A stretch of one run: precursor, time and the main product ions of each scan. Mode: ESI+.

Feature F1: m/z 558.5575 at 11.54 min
mzs = [107.0680,109.0995,123.1187,148.9333,238.1146,280.2575,282.2693,297.2847,299.2932,305.2967,306.2681,323.3074,350.3813,381.1931,424.4061,486.5141,499.4460,499.5246,504.5996,511.4010,556.5833,558.5560]
intensities = [7,7,9,8,7,7,7,7,6,7,10,8,6,7,8,8,7,7,8,7,10,100]

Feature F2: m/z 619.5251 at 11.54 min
mzs = [123.1209,124.0854,169.1671,181.1198,232.8980,243.1657,254.2758,264.2660,265.2481,343.2140,499.4762,557.4868,558.4913,559.5051,560.4644,560.5000,561.4991,602.5904,616.5769,617.4759,617.5830,619.5264]
intensities = [7,8,6,6,5,5,5,17,6,6,5,14,12,40,8,16,6,6,6,43,7,100]

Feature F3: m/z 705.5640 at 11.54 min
mzs = [111.0914,124.9963,166.0956,172.0760,174.1547,184.0716,211.1251,363.3173,387.1310,391.2882,538.6097,551.3203,563.5135,564.0091,640.4995,643.6659,644.6169,647.5499,663.4592,702.5783,703.6186,705.5708]
intensities = [24,14,47,19,19,83,14,19,16,18,16,15,19,15,20,20,19,14,20,24,100,80]

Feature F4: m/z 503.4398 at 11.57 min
mzs = [123.1208,124.0860,147.1095,167.0432,176.0563,177.0838,197.0775,205.0600,282.3142,287.3196,297.1232,361.2244,361.3529,371.2486,442.1646,457.3764,459.3755,500.5169,500.6058,501.3656,501.4174,501.5201]
intensities = [25,18,19,18,19,20,25,16,18,16,17,19,16,19,18,21,16,91,17,20,19,100]

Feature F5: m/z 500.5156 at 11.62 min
mzs = [139.1458,195.2401,241.2708,242.9239,254.2859,255.2882,259.0432,268.2984,272.2861,273.2991,279.1835,296.3341,361.1908,396.3257,410.3383,455.2608,479.5274,492.0633,497.5533,498.4266,498.5509,500.5158]
intensities = [8,7,6,6,11,9,7,10,7,11,7,10,8,9,6,7,9,7,43,7,20,100]

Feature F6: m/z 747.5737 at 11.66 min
mzs = [125.0033,164.0051,184.0716,361.2695,393.0637,481.5590,494.5569,494.5867,588.5771,603.5396,604.5358,605.5538,619.5259,620.5288,684.5749,686.5424,743.6774,744.6188,745.5592,745.6389,745.7886,747.5813]
intensities = [12,12,100,13,11,15,14,13,12,17,30,27,37,19,12,13,12,11,47,18,12,33]

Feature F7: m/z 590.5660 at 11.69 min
mzs = [109.0769,118.0874,121.0632,124.9988,218.1559,263.1200,281.2840,282.2404,285.1380,292.2954,293.2887,298.2768,306.2791,307.2822,307.3103,308.2918,323.3098,325.3201,337.2892,532.6071,587.5288,590.5694]
intensities = [18,22,19,18,17,19,17,21,18,17,19,19,35,27,25,31,46,32,18,17,17,100]

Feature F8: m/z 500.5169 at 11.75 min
mzs = [109.0984,125.1272,153.1619,175.0316,179.1052,187.1508,220.1266,246.2688,255.2898,269.3028,272.2877,367.0508,409.4562,429.4204,458.3617,479.5289,480.5395,497.2531,497.4836,497.5668,498.5550,500.5165]
intensities = [7,7,8,7,7,9,8,8,9,16,11,8,7,7,7,9,11,9,8,90,49,100]

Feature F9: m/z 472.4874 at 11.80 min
mzs = [136.0844,137.1322,174.1078,175.0665,205.0493,209.0740,217.0796,221.1758,227.2539,231.1422,252.2579,279.1576,307.1514,360.2704,394.3898,403.0710,432.4139,469.3107,469.3667,469.5175,470.3115,472.4845]
intensities = [12,11,10,11,16,10,9,13,9,16,9,10,11,11,10,12,10,9,9,11,17,100]

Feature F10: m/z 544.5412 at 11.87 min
mzs = [207.1176,217.0818,238.2585,251.1344,268.7133,288.2787,288.3079,291.2485,301.2923,311.2893,322.2035,399.2712,403.4130,408.1101,483.4404,485.4206,501.4246,508.3436,541.5515,541.5947,542.5570,544.5479]
intensities = [11,13,15,16,11,11,11,11,11,11,12,12,12,10,11,13,12,11,100,47,91,31]

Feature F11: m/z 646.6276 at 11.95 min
mzs = [175.0320,195.1958,252.2669,264.2667,282.2798,284.2951,286.3067,311.3354,366.3817,522.6516,527.5041,585.4821,585.5198,586.5305,587.5272,630.6273,643.5556,643.5995,644.5004,644.5708,644.6061,646.6249]
intensities = [14,15,28,100,34,29,21,15,15,14,18,19,20,21,31,18,20,17,14,20,25,32]

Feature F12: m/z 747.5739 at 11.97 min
mzs = [124.0844,164.0100,184.0714,185.0756,186.0772,205.1028,213.1155,239.1554,291.2317,361.2813,452.1991,494.5640,495.5695,574.5572,604.5383,606.5508,608.5189,615.4977,744.6038,744.6609,745.5616,747.5709]
intensities = [21,16,100,20,13,12,13,12,12,13,12,21,13,12,18,13,15,14,13,14,18,33]

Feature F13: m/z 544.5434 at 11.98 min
mzs = [148.9409,191.0965,204.1082,207.2042,243.1260,252.9658,275.9849,280.2648,331.2415,333.3433,342.2396,360.1951,403.3866,425.4023,497.4370,503.4316,523.5940,528.5365,541.4923,541.5563,541.6742,542.5656]
intensities = [10,9,10,8,11,8,10,9,10,9,9,11,9,9,13,12,13,9,11,51,21,100]

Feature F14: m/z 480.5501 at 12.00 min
mzs = [137.0975,168.1738,191.0665,208.9594,231.0097,237.1472,240.2368,242.2840,251.2113,256.3013,270.3244,310.0155,320.0428,337.2568,369.1965,370.3336,435.2924,464.4707,478.3162,478.3511,478.5143,480.5497]
intensities = [6,5,6,5,8,5,6,5,6,8,5,6,5,5,7,6,6,6,8,6,8,100]

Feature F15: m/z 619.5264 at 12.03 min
mzs = [100.0774,113.0949,115.1100,162.0481,199.1454,252.2731,273.0560,308.2980,362.3176,492.9942,493.4224,557.4805,558.4561,558.4903,559.4950,560.4619,560.5048,583.3633,616.5749,617.5085,617.5619,619.5230]
intensities = [8,9,8,8,8,8,8,8,8,9,9,12,8,11,28,12,10,8,11,31,10,100]

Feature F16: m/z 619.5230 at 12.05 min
mzs = [111.0912,133.0882,227.1243,256.2621,259.1325,264.2664,279.0968,301.1320,338.2780,351.3448,362.2964,494.5630,559.5779,560.5128,598.6141,616.5005,616.5718,617.4753,617.5126,617.5765,617.6276,619.5243]
intensities = [12,9,9,10,10,15,9,10,11,9,9,12,10,13,9,17,13,20,23,20,13,100]

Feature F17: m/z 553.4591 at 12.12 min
mzs = [137.1529,149.0595,254.2821,264.2662,267.2794,268.2958,270.3170,271.3204,282.3131,311.2968,335.1962,492.5477,493.5532,494.5611,506.5653,533.5499,534.5552,535.5600,550.5732,550.6099,551.6119,553.4561]
intensities = [17,16,50,19,17,36,25,22,23,18,17,100,61,40,17,33,25,22,41,51,33,52]

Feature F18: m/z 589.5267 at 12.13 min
mzs = [71.0874,113.1288,137.1320,167.0704,203.0895,210.9952,239.1219,270.2189,287.2224,296.2346,304.2626,306.2813,308.2896,316.3043,325.3185,326.3242,327.3269,375.2820,494.5565,495.5889,530.5207,587.6462]
intensities = [42,39,41,41,40,39,39,40,41,45,38,47,100,42,69,44,40,39,40,42,41,40]

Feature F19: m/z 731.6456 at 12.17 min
mzs = [111.0979,124.0848,124.9987,132.9878,133.1048,184.0706,196.1082,207.9974,307.3063,313.2697,337.2741,339.2878,392.2962,417.4287,494.5662,593.6073,669.6157,670.6305,671.6190,673.6300,729.5987,731.6498]
intensities = [21,18,21,16,21,100,17,19,17,18,16,49,16,21,24,16,28,16,22,17,33,86]

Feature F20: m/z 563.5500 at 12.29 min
mzs = [124.0860,153.1303,219.2109,252.2662,264.2654,265.2746,268.2915,281.2888,282.2790,283.2785,299.3012,307.3073,308.2935,309.2982,325.3206,326.3387,452.4850,522.5455,523.5715,533.5683,560.5131,563.5463]
intensities = [4,5,4,13,100,8,6,9,39,12,22,12,30,13,11,5,6,7,6,6,8,6]

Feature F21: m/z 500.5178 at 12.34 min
mzs = [137.1316,147.0012,164.0814,191.1014,199.1623,214.0641,240.2728,244.2705,251.1535,254.2836,255.2854,259.2943,265.0965,265.1321,269.3003,271.3190,355.2200,480.5320,497.5710,498.5013,498.5562,500.5172]
intensities = [8,9,9,8,9,9,9,9,8,12,21,10,8,9,8,8,8,13,100,11,30,67]

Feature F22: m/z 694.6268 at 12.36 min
mzs = [130.0922,138.1418,155.1838,165.1680,167.1411,179.0045,184.0692,217.1847,235.0875,267.2274,292.2930,300.3052,309.2763,310.3085,341.1658,341.3006,349.2025,589.6076,656.5981,691.6243,692.6104,694.6310]
intensities = [13,14,13,16,15,14,23,13,14,13,13,12,12,14,12,12,13,14,13,14,13,100]

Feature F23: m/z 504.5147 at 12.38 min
mzs = [113.0697,121.0981,135.1190,137.0530,151.1200,169.1933,189.0244,247.0095,251.1099,252.2294,274.2601,302.0823,380.4256,417.1931,457.4190,458.2824,476.5083,501.3672,501.4517,501.5300,502.3765,504.5131]
intensities = [9,13,14,10,12,15,13,14,13,13,12,11,12,11,19,12,9,11,14,14,11,100]

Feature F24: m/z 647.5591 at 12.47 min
mzs = [124.0870,127.0741,149.1252,161.0731,166.0969,263.1585,264.2682,282.2769,363.2955,432.4881,509.4616,548.4030,564.4161,585.5260,587.5347,587.6454,588.5367,589.5243,617.7644,645.5437,645.6755,647.5573]
intensities = [24,7,7,9,13,10,47,39,7,9,7,7,7,22,25,8,19,9,8,42,12,100]

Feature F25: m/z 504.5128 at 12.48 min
mzs = [122.0625,164.1199,165.1095,188.0472,192.1833,201.1031,242.2865,270.3140,281.1238,305.2589,339.2889,357.2429,377.1949,397.8277,415.2220,419.3396,447.2845,459.3840,460.3658,461.3302,501.5204,504.5126]
intensities = [12,10,9,9,9,8,9,8,9,8,10,9,9,11,8,8,10,15,9,9,19,100]

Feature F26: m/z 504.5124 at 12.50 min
mzs = [102.1181,107.0763,109.0642,124.0870,132.1025,135.0749,153.0638,209.1109,240.2636,275.1592,363.2567,377.3063,433.3230,457.4140,470.3181,476.5133,500.8067,501.4706,501.5156,502.3791,502.5368,504.5156]
intensities = [23,21,18,13,17,14,18,16,17,20,18,15,13,23,13,14,14,18,25,14,14,100]

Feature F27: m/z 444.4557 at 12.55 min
mzs = [118.0808,124.0891,133.1001,164.1199,172.1329,219.0139,243.2063,259.1269,261.1853,283.1673,301.1363,340.3039,348.3008,363.3254,387.3154,389.1525,399.3716,402.2610,404.1211,442.3480,442.3958,444.4559]
intensities = [10,22,8,9,11,10,12,10,15,11,9,8,10,8,9,10,9,11,8,15,10,100]

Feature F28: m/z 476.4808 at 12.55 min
mzs = [110.0381,111.0769,114.1376,118.0873,125.0809,141.1582,166.1174,173.0601,173.1333,271.0204,280.2579,286.3138,295.2150,307.1861,345.2467,428.2527,432.2565,434.3048,473.3957,474.4059,474.4840,476.4829]
intensities = [14,9,11,10,12,10,9,9,12,8,10,9,9,9,10,9,11,10,8,9,11,100]

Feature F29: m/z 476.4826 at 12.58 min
mzs = [123.1146,140.0833,148.9748,166.0919,205.1204,272.1606,308.3336,311.1675,337.2817,339.1420,345.2321,359.1845,362.2048,385.3737,388.3531,401.3048,434.3589,459.4792,473.4973,474.3745,474.3902,476.4825]
intensities = [11,9,9,8,12,13,9,9,11,12,12,9,10,9,11,10,10,10,9,10,15,100]

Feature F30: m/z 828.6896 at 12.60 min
mzs = [124.0868,169.0870,184.0707,221.0867,237.0851,260.1227,264.2674,299.0560,305.2030,355.0676,379.3596,503.1049,527.3933,618.6129,619.6211,630.6172,631.6136,641.6220,648.6245,689.6349,810.6739,811.6790]
intensities = [25,19,100,25,19,21,89,26,19,20,22,20,19,29,22,52,21,20,60,24,29,33]

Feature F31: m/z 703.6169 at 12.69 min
mzs = [163.1455,164.0863,165.1601,177.1156,184.0713,194.1222,280.2704,301.1321,337.2681,338.2775,339.2883,340.2943,366.4268,419.3507,446.3295,548.3038,559.5439,641.5386,642.5480,643.6075,701.5821,703.6183]
intensities = [12,11,12,11,77,11,10,10,18,10,18,19,15,11,11,10,11,15,11,16,41,100]

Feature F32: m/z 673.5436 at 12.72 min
mzs = [95.0861,107.0534,136.0791,137.1316,144.1133,148.0536,167.1792,184.0706,208.8891,209.1909,270.3063,353.3595,379.3779,539.5899,613.5229,613.5597,614.5540,616.5571,634.4598,643.6359,670.5782,671.5836]
intensities = [40,48,40,41,40,48,50,66,42,49,46,41,42,66,63,100,69,58,48,50,55,80]

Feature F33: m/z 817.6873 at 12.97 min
mzs = [124.0848,153.1626,184.0721,185.0733,195.0908,226.9545,264.2628,307.2701,339.2929,449.2927,497.3218,529.5059,633.5471,638.6116,673.6407,755.6754,759.5438,785.7399,814.6993,815.6526,815.7092,817.6838]
intensities = [13,14,100,17,13,16,20,13,15,13,15,12,14,17,17,12,14,13,13,20,36,35]

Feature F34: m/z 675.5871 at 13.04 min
mzs = [139.0879,153.1629,154.1189,166.0968,167.1096,169.1317,170.1155,222.8646,264.2757,276.0811,279.1151,292.2961,295.9370,459.3781,558.1773,603.4912,613.5159,614.5233,615.5594,672.6406,673.5403,675.5900]
intensities = [22,20,17,65,26,20,18,17,18,19,20,16,19,18,16,17,39,25,28,22,100,82]

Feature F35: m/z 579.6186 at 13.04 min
mzs = [151.0779,188.1241,209.2498,254.2848,256.2594,282.3164,283.3182,284.2908,296.3291,297.3359,301.1372,326.3399,338.3404,341.3618,444.4650,520.5787,521.4728,521.5820,522.5869,577.5224,577.5550,577.6138]
intensities = [11,15,12,12,28,21,18,22,32,11,11,11,13,11,12,100,13,39,16,13,12,12]

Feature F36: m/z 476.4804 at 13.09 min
mzs = [109.1015,123.0415,123.1165,162.0456,164.0585,165.0939,173.1487,211.0990,215.1270,236.2317,240.2679,282.2744,309.0280,333.2298,383.2878,385.3104,421.1931,432.1649,433.3435,473.3441,474.2740,476.4833]
intensities = [12,13,11,11,14,14,13,11,12,11,26,19,18,11,11,11,13,13,16,11,12,100]

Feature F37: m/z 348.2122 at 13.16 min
mzs = [101.0823,103.0423,124.0868,142.1043,148.0854,149.0692,165.1137,167.0948,175.1504,191.0823,204.0794,205.0860,206.1366,207.1179,219.1785,230.1382,231.1402,248.1497,249.1415,258.2442,277.1182,282.1477]
intensities = [7,10,11,8,32,19,22,9,10,8,8,7,38,7,13,100,20,30,8,7,10,10]

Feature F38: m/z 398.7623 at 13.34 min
mzs = [115.9603,184.0710,256.1302,264.2620,267.2661,295.1914,313.2022,317.1761,319.1912,320.1979,321.2085,325.1973,331.2126,337.2009,338.2043,339.2206,344.1955,348.2365,348.8456,355.2131,357.7438,389.7794]
intensities = [17,33,14,24,13,19,14,16,63,26,17,14,33,100,23,34,15,14,15,19,19,15]

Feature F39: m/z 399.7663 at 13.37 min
mzs = [162.9477,181.0261,184.0733,240.0242,241.1085,242.0678,252.1436,256.0004,295.1949,296.2910,313.2024,319.1929,321.2103,331.2115,337.2035,338.2086,339.2200,340.2218,357.2373,357.3024,358.2499,371.2768]
intensities = [13,18,30,17,12,13,11,17,25,14,11,50,16,21,100,46,18,12,15,13,12,18]

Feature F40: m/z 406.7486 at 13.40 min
mzs = [137.0667,170.0680,184.0721,185.0760,251.9638,255.0691,264.2665,265.2684,309.1537,313.2034,321.2101,330.1271,331.2153,335.1676,336.1639,339.2191,347.1945,353.1809,359.2425,359.7792,377.2984,385.2756]
intensities = [15,19,100,27,14,15,57,21,21,39,17,15,39,27,22,18,21,17,19,16,16,15]

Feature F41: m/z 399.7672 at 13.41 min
mzs = [95.0863,104.1094,133.1022,163.0140,166.0224,184.0727,255.9979,264.2663,313.2025,317.2523,319.1936,331.2123,335.1654,337.2026,338.2074,339.2163,348.2408,348.7440,357.2415,358.2451,366.2642,366.7539]
intensities = [12,12,14,20,14,37,33,21,16,13,52,26,12,100,27,15,13,22,13,18,13,12]

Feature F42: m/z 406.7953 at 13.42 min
mzs = [133.0861,144.9932,177.0496,184.0712,260.0328,264.2651,265.2714,275.9907,295.1898,303.8880,313.1981,319.0855,321.2023,333.1668,334.1523,335.1660,336.1633,337.2263,339.2286,353.1660,357.7610,377.7736]
intensities = [16,18,16,100,15,62,22,15,22,17,22,17,20,19,15,28,23,20,16,15,16,17]

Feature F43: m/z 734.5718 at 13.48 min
mzs = [109.0995,110.0671,117.0999,153.1303,159.0684,184.0711,185.0717,200.9731,204.0879,216.9474,242.9736,313.2605,360.9492,412.9400,483.9569,568.1382,591.5770,599.7733,640.6656,649.6482,676.8367,734.5746]
intensities = [9,7,7,9,7,100,21,10,8,8,7,7,7,9,7,10,11,9,8,9,8,10]

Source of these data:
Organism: Homo sapiens
Instrument: maXis
Treatment: culture in medium at set pH
Dose: pH 8
Material: cystic fibrosis sputum
Clinical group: cystic fibrosis
Study: WinCF pH Experiment Dec 2015
Accession: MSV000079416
